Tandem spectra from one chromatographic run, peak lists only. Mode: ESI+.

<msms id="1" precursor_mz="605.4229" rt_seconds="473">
<peakList>
<peak Mz="605.4232" I="100"/>
<peak Mz="603.3234" I="5"/>
<peak Mz="262.9225" I="6"/>
</peakList>
</msms>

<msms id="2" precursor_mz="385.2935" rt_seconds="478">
<peakList>
<peak Mz="385.2924" I="100"/>
<peak Mz="325.3316" I="4"/>
<peak Mz="324.3273" I="21"/>
<peak Mz="123.9523" I="3"/>
<peak Mz="90.9760" I="4"/>
</peakList>
</msms>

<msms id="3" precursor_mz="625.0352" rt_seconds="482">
<peakList>
<peak Mz="623.0323" I="18"/>
<peak Mz="622.0288" I="100"/>
<peak Mz="558.0166" I="4"/>
<peak Mz="540.0072" I="11"/>
<peak Mz="477.9903" I="4"/>
<peak Mz="475.9940" I="3"/>
<peak Mz="455.9879" I="2"/>
<peak Mz="393.9704" I="3"/>
</peakList>
</msms>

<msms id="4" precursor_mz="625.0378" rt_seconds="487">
<peakList>
<peak Mz="623.0319" I="17"/>
<peak Mz="622.0288" I="100"/>
<peak Mz="558.0176" I="4"/>
<peak Mz="540.0062" I="10"/>
<peak Mz="477.9895" I="4"/>
<peak Mz="475.9938" I="3"/>
<peak Mz="455.9877" I="2"/>
<peak Mz="393.9705" I="2"/>
</peakList>
</msms>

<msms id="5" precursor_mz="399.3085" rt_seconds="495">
<peakList>
<peak Mz="399.3099" I="100"/>
<peak Mz="355.9543" I="5"/>
<peak Mz="312.3010" I="7"/>
<peak Mz="311.9486" I="6"/>
<peak Mz="311.2945" I="26"/>
<peak Mz="295.9748" I="6"/>
<peak Mz="289.9960" I="5"/>
<peak Mz="283.2639" I="11"/>
<peak Mz="247.9344" I="5"/>
<peak Mz="157.9684" I="6"/>
<peak Mz="133.9702" I="8"/>
<peak Mz="115.9589" I="35"/>
</peakList>
</msms>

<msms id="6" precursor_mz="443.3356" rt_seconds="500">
<peakList>
<peak Mz="443.3353" I="100"/>
<peak Mz="205.0907" I="4"/>
</peakList>
</msms>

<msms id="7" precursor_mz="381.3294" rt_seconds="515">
<peakList>
<peak Mz="381.3307" I="100"/>
<peak Mz="366.2972" I="4"/>
<peak Mz="365.2989" I="5"/>
<peak Mz="364.3246" I="4"/>
<peak Mz="363.3243" I="8"/>
<peak Mz="347.2845" I="4"/>
<peak Mz="345.2728" I="3"/>
<peak Mz="145.0427" I="22"/>
<peak Mz="129.0482" I="22"/>
<peak Mz="127.0308" I="13"/>
<peak Mz="113.0203" I="3"/>
<peak Mz="111.0376" I="15"/>
<peak Mz="77.0062" I="4"/>
</peakList>
</msms>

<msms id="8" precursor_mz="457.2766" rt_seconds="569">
<peakList>
<peak Mz="457.2771" I="100"/>
<peak Mz="184.8931" I="4"/>
<peak Mz="181.0822" I="5"/>
<peak Mz="123.0434" I="11"/>
<peak Mz="107.9682" I="5"/>
</peakList>
</msms>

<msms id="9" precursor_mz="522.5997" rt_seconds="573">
<peakList>
<peak Mz="522.5957" I="100"/>
</peakList>
</msms>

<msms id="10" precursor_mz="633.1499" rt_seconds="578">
<peakList>
<peak Mz="633.1512" I="100"/>
<peak Mz="631.5024" I="2"/>
<peak Mz="631.4245" I="3"/>
<peak Mz="631.3586" I="2"/>
<peak Mz="358.0687" I="3"/>
<peak Mz="357.0665" I="9"/>
<peak Mz="356.0662" I="4"/>
<peak Mz="355.0717" I="5"/>
<peak Mz="301.0594" I="4"/>
<peak Mz="299.0583" I="2"/>
<peak Mz="297.0813" I="2"/>
<peak Mz="288.0071" I="2"/>
<peak Mz="285.0139" I="3"/>
<peak Mz="283.0457" I="2"/>
<peak Mz="269.1491" I="2"/>
<peak Mz="225.0571" I="5"/>
<peak Mz="223.0626" I="8"/>
</peakList>
</msms>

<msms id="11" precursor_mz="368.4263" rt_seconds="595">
<peakList>
<peak Mz="368.4254" I="100"/>
<peak Mz="324.3297" I="4"/>
<peak Mz="237.1078" I="5"/>
<peak Mz="184.8886" I="5"/>
<peak Mz="163.0732" I="4"/>
<peak Mz="129.0548" I="16"/>
<peak Mz="123.0410" I="7"/>
<peak Mz="111.0452" I="6"/>
<peak Mz="101.0607" I="6"/>
<peak Mz="83.0480" I="5"/>
</peakList>
</msms>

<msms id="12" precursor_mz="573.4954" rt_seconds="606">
<peakList>
<peak Mz="573.4977" I="100"/>
<peak Mz="571.4662" I="8"/>
<peak Mz="571.3977" I="3"/>
<peak Mz="311.1422" I="4"/>
<peak Mz="251.1239" I="3"/>
<peak Mz="123.0404" I="4"/>
</peakList>
</msms>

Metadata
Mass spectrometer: maXis
Run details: blank injection
Sample: material: food; extract: ethanol; method: C18 RP-UPLC, Bruker maXis Impact QTOF
Data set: ONR - Human Diet - QTOF
Keywords: food
